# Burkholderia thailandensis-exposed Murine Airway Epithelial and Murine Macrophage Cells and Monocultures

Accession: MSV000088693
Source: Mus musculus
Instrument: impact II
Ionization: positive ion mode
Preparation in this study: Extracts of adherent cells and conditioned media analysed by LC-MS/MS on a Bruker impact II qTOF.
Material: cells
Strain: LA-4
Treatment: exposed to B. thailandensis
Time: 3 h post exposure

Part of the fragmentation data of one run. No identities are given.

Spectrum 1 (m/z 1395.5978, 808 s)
Large (over 25%): 155.0697	241.1068. Small (up to 25%): 69.0322	327.1437	345.1537	413.1808	1395.6039.

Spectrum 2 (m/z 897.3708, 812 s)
Large (over 25%): 897.3713. Small (up to 25%): 281.0999	367.1362	453.1732	467.1882	539.2090	639.2602	725.2971.

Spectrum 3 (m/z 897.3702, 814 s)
Large (over 25%): 367.1357	897.3706. Small (up to 25%): 281.0995	453.1723	467.1889	553.2266	639.2633.

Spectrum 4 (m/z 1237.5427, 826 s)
Large (over 25%): 155.0698. Small (up to 25%): 69.0324	241.1073	259.1179	327.1433	689.3016	1237.5519.

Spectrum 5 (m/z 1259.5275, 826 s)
Large (over 25%): 1259.5299. Small (up to 25%): 639.2656	725.3013.

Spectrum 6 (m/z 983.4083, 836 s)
Large (over 25%): 983.4078. Small (up to 25%): 281.0997	367.1357	453.1727	467.1896	539.2103	639.2661	725.2972.

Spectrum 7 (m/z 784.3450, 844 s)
Large (over 25%): 155.0697	184.0731. Small (up to 25%): 69.0323	241.1072	345.1550	603.2640.

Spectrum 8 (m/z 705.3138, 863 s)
Large (over 25%): 155.0694	184.0726. Small (up to 25%): 69.0323	241.1063	703.5727.

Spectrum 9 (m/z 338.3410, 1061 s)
Large (over 25%): 338.3423. Small (up to 25%): 69.0686	83.0848	86.0597	95.0847	97.1006	109.1006	114.0914	135.1159	149.1314	321.3157.

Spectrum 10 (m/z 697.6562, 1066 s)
Large (over 25%): 184.0728	360.3237. Small (up to 25%): 86.0958.

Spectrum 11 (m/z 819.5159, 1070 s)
Large (over 25%): 184.0729	429.2401. Small (up to 25%): 86.0951.

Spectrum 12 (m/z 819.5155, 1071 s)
Large (over 25%): 184.0727	429.2394. Small (up to 25%): 86.0952.

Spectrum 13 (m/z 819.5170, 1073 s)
Large (over 25%): 184.0727	429.2395. Small (up to 25%): 86.0964.

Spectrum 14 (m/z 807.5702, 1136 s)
Large (over 25%): 146.9812	184.0734. Small (up to 25%): 86.0956	124.9993	185.0762.

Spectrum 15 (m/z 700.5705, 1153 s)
Large (over 25%): 184.0726	264.2683. Small (up to 25%): 86.0953	682.5569.

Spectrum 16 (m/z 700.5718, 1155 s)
Large (over 25%): 184.0726	264.2684. Small (up to 25%): 86.0955	682.5594.

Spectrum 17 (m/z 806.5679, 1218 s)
Large (over 25%): 184.0727. Small (up to 25%): 806.5684.

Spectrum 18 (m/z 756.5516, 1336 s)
Large (over 25%): 184.0733. Small (up to 25%): 86.0959	756.5511.

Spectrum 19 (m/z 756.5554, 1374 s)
Large (over 25%): 184.0728. Small (up to 25%): 86.0958	756.5517.
